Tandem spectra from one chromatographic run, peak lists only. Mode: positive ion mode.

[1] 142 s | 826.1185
mz 159.092 intensity 3, mz 188.070 intensity 62, mz 189.074 intensity 11, mz 205.096 intensity 16, mz 206.100 intensity 4, mz 622.026 intensity 100, mz 623.034 intensity 13

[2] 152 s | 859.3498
mz 163.061 intensity 61, mz 168.065 intensity 12, mz 173.092 intensity 13, mz 186.078 intensity 11, mz 204.088 intensity 100, mz 205.094 intensity 10, mz 274.139 intensity 14, mz 325.110 intensity 20, mz 366.140 intensity 59, mz 454.213 intensity 10, mz 528.194 intensity 29, mz 704.349 intensity 78, mz 705.356 intensity 29, mz 852.304 intensity 12

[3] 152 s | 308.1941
mz 110.073 intensity 23, mz 120.083 intensity 22, mz 121.084 intensity 10, mz 129.107 intensity 11, mz 137.108 intensity 30, mz 138.111 intensity 8, mz 147.114 intensity 5, mz 221.171 intensity 11, mz 262.150 intensity 7, mz 264.207 intensity 49, mz 265.211 intensity 6, mz 266.187 intensity 20, mz 269.122 intensity 6, mz 308.197 intensity 100

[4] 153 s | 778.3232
mz 126.069 intensity 9, mz 138.059 intensity 11, mz 145.049 intensity 10, mz 163.065 intensity 36, mz 168.072 intensity 15, mz 173.091 intensity 18, mz 204.092 intensity 100, mz 205.102 intensity 11, mz 274.148 intensity 10, mz 366.146 intensity 22, mz 501.283 intensity 19, mz 528.201 intensity 13, mz 704.362 intensity 64, mz 705.368 intensity 22

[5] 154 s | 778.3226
mz 138.054 intensity 8, mz 145.052 intensity 7, mz 163.060 intensity 43, mz 168.063 intensity 19, mz 173.092 intensity 34, mz 186.077 intensity 8, mz 204.086 intensity 100, mz 205.089 intensity 12, mz 274.140 intensity 7, mz 366.141 intensity 26, mz 501.264 intensity 6, mz 532.257 intensity 12, mz 704.350 intensity 25, mz 705.340 intensity 9

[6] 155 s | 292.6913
mz 86.098 intensity 28, mz 110.073 intensity 42, mz 111.075 intensity 14, mz 116.072 intensity 13, mz 120.082 intensity 18, mz 129.103 intensity 40, mz 130.086 intensity 17, mz 141.102 intensity 16, mz 147.114 intensity 36, mz 155.082 intensity 20, mz 175.118 intensity 23, mz 186.126 intensity 30, mz 204.136 intensity 100, mz 205.138 intensity 13

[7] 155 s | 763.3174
mz 126.054 intensity 7, mz 138.054 intensity 8, mz 163.060 intensity 30, mz 173.094 intensity 27, mz 186.076 intensity 10, mz 204.086 intensity 100, mz 274.137 intensity 8, mz 366.139 intensity 26, mz 431.224 intensity 7, mz 501.277 intensity 8, mz 532.266 intensity 8, mz 704.348 intensity 24, mz 705.331 intensity 8, mz 705.366 intensity 9

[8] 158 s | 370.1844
mz 84.082 intensity 15, mz 110.072 intensity 33, mz 119.050 intensity 16, mz 129.103 intensity 10, mz 136.075 intensity 100, mz 147.042 intensity 12, mz 147.112 intensity 14, mz 162.054 intensity 11, mz 178.135 intensity 14, mz 202.083 intensity 11, mz 223.155 intensity 10, mz 230.079 intensity 12, mz 260.196 intensity 14, mz 299.098 intensity 12

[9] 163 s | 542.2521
mz 85.029 intensity 5, mz 136.076 intensity 7, mz 203.100 intensity 6, mz 216.128 intensity 5, mz 223.106 intensity 100, mz 224.107 intensity 10, mz 234.145 intensity 6, mz 235.148 intensity 6, mz 244.127 intensity 8, mz 251.101 intensity 41, mz 252.105 intensity 5, mz 350.173 intensity 8, mz 362.206 intensity 7, mz 373.138 intensity 6

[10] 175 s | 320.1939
mz 84.081 intensity 24, mz 86.099 intensity 14, mz 110.074 intensity 42, mz 114.090 intensity 18, mz 120.082 intensity 35, mz 129.104 intensity 45, mz 130.066 intensity 20, mz 130.085 intensity 25, mz 136.074 intensity 27, mz 147.109 intensity 18, mz 157.104 intensity 17, mz 159.112 intensity 100, mz 175.115 intensity 29, mz 188.071 intensity 28

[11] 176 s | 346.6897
mz 84.082 intensity 18, mz 86.098 intensity 20, mz 129.098 intensity 28, mz 130.086 intensity 22, mz 136.077 intensity 86, mz 155.082 intensity 27, mz 173.130 intensity 20, mz 201.124 intensity 32, mz 215.135 intensity 17, mz 228.135 intensity 28, mz 261.124 intensity 27, mz 303.142 intensity 100, mz 304.145 intensity 27, mz 320.169 intensity 20

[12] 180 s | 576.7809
mz 120.081 intensity 84, mz 176.107 intensity 52, mz 204.129 intensity 24, mz 217.081 intensity 14, mz 221.128 intensity 100, mz 222.134 intensity 17, mz 231.111 intensity 18, mz 249.123 intensity 53, mz 250.126 intensity 17, mz 315.168 intensity 17, mz 333.174 intensity 19, mz 444.212 intensity 17, mz 461.234 intensity 25, mz 574.331 intensity 27

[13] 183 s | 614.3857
mz 84.083 intensity 34, mz 116.072 intensity 17, mz 129.101 intensity 38, mz 136.075 intensity 23, mz 171.111 intensity 34, mz 187.107 intensity 18, mz 197.127 intensity 20, mz 215.136 intensity 100, mz 224.169 intensity 18, mz 242.143 intensity 20, mz 313.217 intensity 36, mz 382.242 intensity 18, mz 400.261 intensity 26, mz 614.385 intensity 51

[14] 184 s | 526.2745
mz 128.108 intensity 13, mz 132.093 intensity 10, mz 136.074 intensity 22, mz 141.105 intensity 11, mz 173.128 intensity 100, mz 174.132 intensity 11, mz 187.104 intensity 10, mz 199.107 intensity 12, mz 201.091 intensity 9, mz 201.119 intensity 32, mz 220.115 intensity 12, mz 223.107 intensity 18, mz 278.113 intensity 10, mz 487.290 intensity 12

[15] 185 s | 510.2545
mz 86.099 intensity 16, mz 129.102 intensity 18, mz 136.075 intensity 17, mz 143.120 intensity 18, mz 157.059 intensity 38, mz 175.070 intensity 26, mz 203.066 intensity 90, mz 240.133 intensity 18, mz 242.079 intensity 15, mz 260.086 intensity 100, mz 327.166 intensity 45, mz 345.174 intensity 33, mz 373.171 intensity 27, mz 447.220 intensity 31

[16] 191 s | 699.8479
mz 84.047 intensity 5, mz 129.105 intensity 19, mz 162.055 intensity 6, mz 173.129 intensity 5, mz 187.104 intensity 5, mz 213.122 intensity 5, mz 222.076 intensity 13, mz 229.154 intensity 100, mz 230.157 intensity 18, mz 357.246 intensity 6, mz 498.292 intensity 10, mz 556.332 intensity 6, mz 612.278 intensity 5, mz 699.842 intensity 20

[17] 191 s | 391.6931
mz 104.054 intensity 24, mz 110.072 intensity 100, mz 120.080 intensity 31, mz 129.101 intensity 44, mz 136.078 intensity 38, mz 143.046 intensity 25, mz 167.083 intensity 23, mz 185.088 intensity 32, mz 187.108 intensity 27, mz 201.125 intensity 24, mz 202.083 intensity 32, mz 235.086 intensity 31, mz 252.109 intensity 31, mz 269.162 intensity 34

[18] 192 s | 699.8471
mz 129.103 intensity 16, mz 187.106 intensity 6, mz 217.085 intensity 4, mz 229.152 intensity 100, mz 230.155 intensity 10, mz 235.106 intensity 5, mz 243.127 intensity 6, mz 258.111 intensity 4, mz 357.218 intensity 4, mz 357.254 intensity 5, mz 498.288 intensity 5, mz 697.310 intensity 4, mz 698.331 intensity 5, mz 699.857 intensity 14

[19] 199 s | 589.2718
mz 157.134 intensity 100, mz 185.126 intensity 83, mz 187.104 intensity 21, mz 189.083 intensity 22, mz 201.125 intensity 20, mz 213.160 intensity 22, mz 215.134 intensity 19, mz 217.112 intensity 21, mz 229.119 intensity 37, mz 229.155 intensity 38, mz 284.196 intensity 22, mz 310.176 intensity 19, mz 357.184 intensity 20, mz 360.135 intensity 23

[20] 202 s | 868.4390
mz 190.053 intensity 7, mz 215.140 intensity 16, mz 268.164 intensity 22, mz 314.205 intensity 7, mz 387.157 intensity 11, mz 454.230 intensity 12, mz 482.299 intensity 18, mz 483.297 intensity 11, mz 555.238 intensity 14, mz 626.317 intensity 8, mz 654.309 intensity 100, mz 655.311 intensity 35, mz 656.315 intensity 8, mz 868.445 intensity 43

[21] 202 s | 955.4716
mz 215.134 intensity 12, mz 268.166 intensity 18, mz 288.118 intensity 7, mz 474.180 intensity 8, mz 482.286 intensity 9, mz 482.305 intensity 11, mz 483.291 intensity 10, mz 642.267 intensity 17, mz 713.350 intensity 8, mz 723.339 intensity 8, mz 741.340 intensity 100, mz 742.344 intensity 35, mz 743.359 intensity 10, mz 955.467 intensity 37

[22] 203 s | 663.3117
mz 175.118 intensity 17, mz 202.081 intensity 12, mz 257.127 intensity 10, mz 285.118 intensity 13, mz 303.132 intensity 21, mz 344.143 intensity 10, mz 361.178 intensity 19, mz 368.155 intensity 14, mz 386.167 intensity 25, mz 404.177 intensity 16, mz 459.219 intensity 13, mz 517.206 intensity 20, mz 628.339 intensity 100, mz 629.341 intensity 33

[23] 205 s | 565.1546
mz 295.060 intensity 42, mz 307.060 intensity 30, mz 325.070 intensity 59, mz 337.071 intensity 48, mz 349.069 intensity 55, mz 379.079 intensity 84, mz 391.080 intensity 96, mz 392.082 intensity 20, mz 409.091 intensity 100, mz 410.092 intensity 26, mz 427.101 intensity 52, mz 433.091 intensity 33, mz 481.114 intensity 35, mz 511.122 intensity 29

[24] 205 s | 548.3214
mz 86.098 intensity 17, mz 129.103 intensity 14, mz 187.142 intensity 10, mz 199.180 intensity 100, mz 200.184 intensity 14, mz 201.122 intensity 12, mz 203.104 intensity 19, mz 215.136 intensity 9, mz 217.082 intensity 11, mz 227.174 intensity 45, mz 228.173 intensity 10, mz 231.096 intensity 21, mz 244.163 intensity 23, mz 325.186 intensity 19

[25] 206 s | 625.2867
mz 235.105 intensity 3, mz 331.950 intensity 4, mz 351.961 intensity 3, mz 393.962 intensity 4, mz 415.974 intensity 3, mz 455.986 intensity 5, mz 475.993 intensity 5, mz 477.988 intensity 6, mz 478.989 intensity 3, mz 540.005 intensity 19, mz 541.012 intensity 4, mz 558.014 intensity 8, mz 622.029 intensity 100, mz 623.031 intensity 39

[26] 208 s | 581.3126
mz 145.095 intensity 10, mz 173.090 intensity 11, mz 197.127 intensity 20, mz 215.137 intensity 100, mz 216.141 intensity 13, mz 225.122 intensity 9, mz 243.132 intensity 37, mz 308.157 intensity 13, mz 326.169 intensity 29, mz 379.196 intensity 19, mz 397.208 intensity 29, mz 415.216 intensity 12, mz 563.284 intensity 34, mz 564.288 intensity 11

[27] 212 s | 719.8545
mz 173.132 intensity 11, mz 175.114 intensity 11, mz 186.088 intensity 15, mz 201.123 intensity 18, mz 244.133 intensity 11, mz 303.129 intensity 10, mz 315.158 intensity 18, mz 361.183 intensity 28, mz 396.222 intensity 16, mz 416.203 intensity 12, mz 517.233 intensity 9, mz 628.343 intensity 100, mz 629.346 intensity 21, mz 719.863 intensity 15

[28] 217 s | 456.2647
mz 120.081 intensity 25, mz 129.101 intensity 19, mz 143.121 intensity 16, mz 197.127 intensity 23, mz 199.179 intensity 18, mz 200.137 intensity 36, mz 204.100 intensity 63, mz 228.135 intensity 16, mz 229.153 intensity 100, mz 292.201 intensity 33, mz 308.196 intensity 28, mz 311.174 intensity 16, mz 344.201 intensity 18, mz 454.239 intensity 21

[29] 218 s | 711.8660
mz 116.071 intensity 4, mz 185.164 intensity 13, mz 203.128 intensity 3, mz 207.067 intensity 3, mz 208.062 intensity 3, mz 213.158 intensity 13, mz 215.137 intensity 3, mz 229.111 intensity 4, mz 229.154 intensity 100, mz 230.158 intensity 14, mz 328.184 intensity 6, mz 406.194 intensity 3, mz 415.218 intensity 3, mz 711.868 intensity 5

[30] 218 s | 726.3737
mz 120.081 intensity 8, mz 185.164 intensity 100, mz 186.165 intensity 11, mz 213.158 intensity 91, mz 214.161 intensity 14, mz 215.138 intensity 7, mz 260.195 intensity 18, mz 360.229 intensity 12, mz 378.131 intensity 6, mz 447.292 intensity 6, mz 475.250 intensity 7, mz 590.280 intensity 6, mz 620.306 intensity 7, mz 726.372 intensity 19

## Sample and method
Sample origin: Mus musculus
Mass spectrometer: maXis
Study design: Antibiotic-treated mice were gavaged with individual bile acids (glycocholic, taurocholic, tyrosocholic, or a phenylalanocholic/leucocholic/tyrosocholic mix) or vehicle. Tissues and blood from many body sites were profiled by LC-MS to map bile acid distribution.
Method: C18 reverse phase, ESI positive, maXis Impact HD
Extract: methanol-water (7:3)
Health: healthy
Treatment: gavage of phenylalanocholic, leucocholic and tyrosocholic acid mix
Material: caecum
Background: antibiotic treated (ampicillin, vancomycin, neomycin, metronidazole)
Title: Antibiotic Mice All Tissue
MassIVE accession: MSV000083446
